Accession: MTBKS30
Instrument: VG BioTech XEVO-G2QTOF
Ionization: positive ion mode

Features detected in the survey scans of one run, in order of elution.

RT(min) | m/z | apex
12.95 | 341.802 | 1.9e2
12.95 | 239.888 | 1.6e2
12.95 | 153.011 | 1.5e2
12.96 | 223.987 | 4.1e2
12.96 | 199.988 | 2.8e2
12.96 | 201.970 | 1.4e2
12.96 | 178.989 | 2.1e2
12.96 | 242.884 | 2.1e2
12.96 | 230.946 | 2.1e2
12.96 | 158.986 | 1.8e2
12.97 | 143.040 | 5.2e2
12.97 | 115.962 | 1.5e2
12.98 | 171.991 | 4.9e2
12.98 | 180.987 | 2.0e2
12.98 | 185.988 | 1.4e2
12.99 | 110.522 | 4.4e2
12.99 | 147.931 | 2.6e2
12.99 | 141.981 | 2.1e2
12.99 | 137.987 | 2.1e2
12.99 | 128.970 | 1.6e2
12.99 | 303.884 | 1.4e2
13.00 | 110.520 | 4.2e2
13.00 | 181.982 | 2.6e2
13.00 | 169.962 | 2.1e2
13.00 | 90.007 | 1.6e2
13.00 | 152.994 | 1.5e2
13.02 | 111.968 | 1.4e2
13.03 | 140.953 | 2.1e2
13.04 | 98.512 | 4.2e2
13.04 | 90.507 | 2.2e2
13.04 | 242.892 | 1.7e2
13.04 | 174.955 | 1.3e2
13.07 | 111.984 | 2.4e2
13.07 | 193.928 | 2.2e2
13.07 | 234.953 | 1.4e2
13.08 | 112.955 | 1.8e2
13.09 | 142.958 | 2.7e2
13.09 | 287.888 | 1.6e2
13.09 | 96.962 | 1.5e2
13.09 | 220.426 | 1.3e2
13.11 | 241.890 | 1.6e2
13.12 | 180.986 | 1.6e2
13.12 | 223.984 | 1.5e2
13.13 | 186.983 | 3.0e2
13.13 | 172.956 | 3.0e2
13.13 | 183.964 | 1.8e2
13.14 | 182.964 | 4.2e2
13.14 | 195.996 | 2.3e2
13.15 | 183.990 | 1.9e2
13.16 | 130.003 | 3.1e2
13.16 | 193.934 | 1.6e2
13.16 | 187.959 | 1.6e2
13.17 | 199.987 | 3.5e2
13.17 | 184.961 | 1.6e2
13.18 | 156.965 | 3.5e2
13.18 | 193.917 | 1.3e2
13.21 | 236.949 | 1.7e2
13.21 | 128.965 | 1.5e2
13.22 | 210.930 | 1.6e2
13.23 | 159.965 | 4.6e2
13.26 | 98.513 | 1.9e2
13.27 | 199.990 | 3.7e2
13.27 | 102.012 | 2.3e2
13.27 | 180.988 | 2.0e2
13.27 | 143.042 | 2.0e2
13.27 | 234.954 | 1.4e2
13.28 | 182.963 | 3.0e2
13.28 | 236.943 | 1.2e2
13.29 | 112.021 | 1.2e2
13.30 | 140.998 | 1.3e2
13.31 | 147.930 | 1.4e2
13.34 | 258.878 | 1.4e2
13.34 | 193.923 | 1.3e2
13.34 | 153.130 | 1.3e2
13.35 | 139.962 | 4.6e2
13.35 | 200.971 | 1.5e2
13.36 | 96.960 | 4.2e2
13.37 | 169.973 | 3.8e2
13.38 | 258.883 | 2.6e2
13.38 | 112.952 | 1.3e2
13.38 | 111.021 | 2.3e2
13.39 | 163.938 | 2.7e2
13.39 | 126.954 | 1.8e2
13.39 | 161.968 | 1.5e2
13.39 | 169.964 | 1.4e2
13.39 | 275.893 | 1.3e2
13.40 | 154.967 | 2.8e2
13.40 | 202.948 | 2.2e2
13.40 | 131.968 | 1.8e2
13.40 | 236.939 | 1.3e2
13.41 | 172.976 | 1.9e2
13.41 | 180.992 | 1.8e2
13.42 | 114.970 | 2.0e2
13.42 | 187.959 | 1.5e2
13.43 | 131.964 | 1.6e2
13.43 | 145.926 | 1.5e2
13.43 | 89.508 | 1.5e2
13.46 | 89.506 | 1.9e2
13.46 | 112.956 | 1.5e2
13.46 | 149.930 | 1.3e2
13.49 | 131.972 | 1.3e2
13.51 | 154.991 | 2.3e2
13.51 | 169.976 | 2.0e2
13.52 | 275.885 | 1.3e2
13.52 | 117.930 | 1.3e2
13.52 | 154.964 | 3.2e2
13.52 | 235.870 | 1.4e2
13.53 | 169.964 | 1.4e2
13.53 | 131.969 | 1.4e2
13.53 | 193.929 | 1.4e2
13.54 | 136.951 | 1.9e2
13.54 | 164.945 | 1.4e2
13.55 | 131.931 | 1.3e2
13.56 | 117.934 | 3.9e2
13.56 | 145.929 | 3.0e2
13.56 | 96.961 | 2.3e2
13.56 | 154.989 | 1.9e2
13.57 | 114.968 | 1.4e2
13.57 | 180.989 | 1.3e2
13.57 | 154.965 | 2.5e2
13.57 | 102.013 | 1.7e2
13.59 | 184.984 | 4.4e2
13.60 | 161.967 | 1.8e2
13.62 | 186.981 | 2.3e2
13.63 | 187.965 | 1.6e2
13.63 | 182.961 | 3.1e2
13.63 | 154.968 | 1.9e2
13.64 | 161.970 | 2.3e2
13.64 | 158.001 | 2.8e2
13.64 | 169.979 | 1.6e2
13.66 | 145.932 | 1.8e2
13.67 | 160.968 | 1.3e2
13.67 | 184.984 | 2.9e2
13.67 | 182.965 | 2.6e2
13.67 | 169.975 | 1.6e2
13.68 | 130.007 | 2.1e2
13.68 | 184.967 | 1.5e2
13.68 | 223.064 | 1.3e2
13.69 | 182.958 | 1.6e2
13.69 | 131.929 | 1.3e2
13.70 | 187.962 | 1.6e2
13.70 | 140.995 | 1.4e2
13.70 | 156.965 | 3.0e2
13.70 | 164.947 | 2.8e2
13.71 | 146.936 | 3.4e2
13.71 | 161.966 | 2.6e2
13.71 | 136.956 | 2.0e2
13.71 | 131.967 | 1.8e2
13.71 | 160.971 | 1.3e2
13.71 | 171.992 | 1.7e2
13.71 | 193.930 | 1.5e2
13.72 | 145.934 | 1.4e2
13.73 | 156.969 | 2.5e2
13.73 | 117.936 | 2.5e2
13.73 | 154.964 | 1.9e2
13.74 | 258.886 | 2.2e2
13.75 | 143.959 | 5.4e2
13.77 | 154.966 | 2.6e2
13.77 | 96.962 | 1.8e2
13.77 | 106.992 | 1.7e2
13.77 | 164.950 | 1.5e2
13.78 | 145.954 | 2.6e2
13.78 | 100.931 | 2.0e2
13.79 | 89.940 | 1.5e2
13.80 | 182.962 | 2.7e2
13.80 | 263.866 | 1.2e2
13.80 | 107.950 | 3.2e2
13.80 | 235.868 | 1.5e2
13.80 | 186.980 | 1.4e2
13.82 | 145.929 | 3.1e2
13.82 | 131.928 | 1.3e2
13.83 | 146.938 | 4.1e2
13.83 | 258.886 | 1.6e2
13.83 | 276.902 | 1.3e2
13.84 | 146.936 | 4.4e2
13.84 | 241.884 | 1.5e2
13.85 | 114.965 | 1.4e2
13.86 | 100.931 | 2.5e2
13.87 | 258.883 | 1.9e2
13.87 | 156.968 | 1.5e2
13.88 | 136.952 | 3.8e2
13.88 | 145.959 | 1.3e2
13.88 | 172.981 | 1.5e2
13.89 | 97.968 | 3.7e2
13.89 | 161.969 | 2.1e2
13.90 | 143.958 | 5.0e2
13.90 | 107.948 | 2.8e2
13.92 | 147.934 | 1.3e2
13.93 | 184.986 | 2.1e2
13.95 | 146.937 | 5.3e2
13.95 | 235.871 | 1.7e2
13.95 | 154.964 | 1.7e2
13.95 | 187.962 | 1.4e2
13.96 | 202.948 | 1.4e2
13.97 | 182.962 | 2.2e2
13.97 | 184.983 | 2.2e2
13.97 | 100.932 | 2.0e2
13.98 | 145.951 | 1.9e2
13.99 | 235.867 | 1.7e2
14.00 | 143.961 | 4.4e2
14.00 | 142.963 | 2.8e2
14.00 | 154.967 | 2.1e2
14.00 | 140.995 | 1.8e2
14.00 | 156.966 | 1.4e2
14.00 | 160.968 | 1.4e2
14.00 | 154.993 | 1.4e2
14.01 | 182.958 | 1.6e2
14.02 | 187.959 | 1.7e2
14.03 | 117.933 | 3.5e2
14.04 | 136.954 | 3.0e2
14.07 | 100.931 | 2.0e2
14.07 | 158.000 | 1.9e2
14.07 | 172.979 | 1.3e2
14.08 | 186.955 | 5.5e2
14.09 | 161.969 | 1.9e2
14.10 | 130.008 | 1.7e2
14.11 | 143.953 | 1.8e2
14.12 | 187.963 | 1.6e2
14.12 | 186.979 | 1.4e2
14.12 | 96.960 | 2.2e2
14.12 | 164.945 | 1.7e2
14.13 | 163.943 | 4.8e2
14.13 | 139.970 | 1.4e2
14.13 | 130.005 | 1.2e2
14.14 | 156.962 | 1.7e2
14.14 | 276.892 | 1.3e2
14.15 | 154.966 | 1.6e2
14.16 | 130.008 | 2.3e2
14.16 | 106.992 | 1.4e2
14.17 | 184.983 | 3.9e2
14.17 | 136.951 | 3.4e2
14.17 | 159.961 | 3.5e2
14.17 | 164.950 | 1.3e2
14.18 | 100.931 | 1.4e2
14.18 | 147.932 | 1.4e2
14.19 | 107.951 | 3.4e2
14.19 | 223.064 | 1.5e2
14.24 | 145.930 | 3.5e2
14.24 | 182.960 | 2.0e2
14.24 | 164.948 | 1.5e2
14.24 | 131.930 | 1.4e2
14.24 | 184.984 | 2.1e2
14.24 | 186.979 | 1.6e2
14.25 | 148.975 | 1.3e2
14.26 | 158.002 | 3.8e2
14.26 | 161.969 | 1.5e2
14.27 | 149.930 | 1.4e2
14.28 | 143.958 | 4.0e2
14.28 | 112.960 | 1.5e2
14.28 | 116.949 | 1.3e2
14.29 | 96.959 | 1.7e2
14.30 | 136.957 | 1.3e2
14.31 | 184.987 | 3.2e2
14.31 | 107.950 | 3.1e2
14.31 | 106.994 | 1.6e2
14.32 | 258.884 | 1.7e2
14.32 | 159.972 | 3.8e2
14.33 | 96.963 | 1.7e2
14.33 | 130.009 | 1.6e2
14.33 | 169.977 | 1.3e2
14.34 | 164.949 | 2.0e2
14.34 | 154.963 | 1.6e2
14.34 | 117.934 | 4.5e2
14.35 | 258.886 | 1.6e2
14.35 | 130.004 | 1.4e2
14.35 | 140.996 | 1.4e2
14.38 | 182.988 | 3.5e2
14.39 | 117.939 | 1.6e2
14.39 | 145.958 | 1.5e2
14.40 | 163.940 | 5.5e2
14.40 | 97.967 | 2.2e2
14.41 | 156.967 | 3.0e2
14.41 | 136.951 | 1.9e2
14.41 | 102.014 | 1.5e2
14.43 | 145.926 | 2.2e2
14.43 | 142.957 | 1.9e2
14.44 | 158.005 | 2.6e2
14.44 | 139.959 | 2.1e2
14.44 | 147.932 | 1.6e2
14.45 | 112.954 | 1.4e2
14.45 | 128.971 | 1.7e2
14.45 | 171.992 | 1.7e2
14.45 | 169.978 | 1.4e2
14.46 | 275.886 | 1.3e2
14.46 | 159.959 | 1.9e2
14.47 | 153.125 | 1.6e2
14.48 | 143.961 | 3.3e2
14.48 | 146.937 | 2.2e2
14.49 | 161.967 | 1.5e2
14.49 | 187.953 | 1.3e2
14.53 | 96.960 | 2.8e2
14.54 | 106.992 | 2.0e2
14.54 | 258.887 | 1.2e2
14.54 | 184.984 | 2.3e2
14.54 | 157.999 | 2.0e2
14.54 | 145.924 | 1.7e2
14.54 | 163.961 | 1.3e2
14.55 | 97.968 | 3.0e2
14.55 | 182.959 | 1.8e2
14.55 | 130.006 | 2.2e2
14.55 | 89.939 | 1.3e2
14.56 | 96.957 | 1.5e2
14.57 | 139.961 | 3.1e2
14.57 | 163.934 | 1.9e2
14.57 | 143.954 | 1.8e2
14.57 | 147.930 | 1.3e2
14.58 | 258.882 | 1.5e2
14.58 | 142.961 | 3.5e2
14.60 | 158.004 | 3.8e2
14.61 | 97.968 | 3.3e2
14.61 | 184.987 | 2.5e2
14.61 | 89.936 | 1.8e2
14.61 | 159.967 | 4.7e2
14.61 | 128.970 | 1.5e2
14.62 | 182.983 | 3.2e2
14.63 | 258.884 | 1.5e2
14.63 | 161.969 | 1.5e2
14.63 | 153.123 | 1.4e2
14.64 | 130.012 | 1.4e2
14.64 | 223.063 | 1.6e2
14.65 | 145.926 | 3.3e2
14.65 | 184.984 | 2.8e2
14.65 | 156.967 | 2.2e2
14.65 | 154.965 | 1.4e2
14.65 | 184.990 | 1.4e2
14.66 | 136.955 | 1.5e2
14.68 | 102.013 | 1.3e2
14.69 | 156.964 | 3.0e2
14.69 | 97.965 | 2.7e2
14.69 | 145.953 | 1.9e2
14.69 | 143.959 | 3.4e2
14.69 | 107.947 | 2.0e2
14.69 | 275.893 | 1.3e2
14.71 | 159.964 | 3.9e2
14.71 | 97.968 | 3.0e2
14.71 | 142.963 | 2.4e2
14.71 | 158.001 | 2.8e2
14.73 | 146.936 | 1.4e2
14.74 | 184.985 | 2.2e2
14.74 | 187.957 | 1.8e2
14.74 | 131.926 | 1.5e2
14.75 | 139.962 | 2.4e2
14.76 | 223.062 | 1.5e2
14.78 | 139.963 | 2.6e2
14.78 | 258.885 | 1.3e2
14.79 | 130.005 | 1.4e2
14.79 | 186.982 | 1.6e2
14.80 | 89.939 | 1.4e2
14.83 | 171.992 | 1.5e2
14.84 | 156.965 | 2.0e2
14.85 | 145.955 | 2.2e2
14.86 | 96.960 | 2.0e2
14.86 | 140.995 | 1.2e2
14.87 | 186.953 | 5.1e2
14.87 | 97.968 | 2.4e2
14.87 | 158.001 | 1.9e2
14.87 | 112.955 | 1.3e2
14.88 | 159.973 | 2.3e2
14.88 | 130.009 | 1.6e2
14.89 | 146.934 | 2.3e2
14.89 | 145.952 | 1.9e2
14.91 | 143.961 | 3.1e2
14.91 | 241.886 | 1.8e2
14.92 | 184.986 | 2.6e2
14.92 | 100.931 | 1.6e2
14.94 | 117.929 | 1.5e2
14.99 | 89.940 | 1.7e2
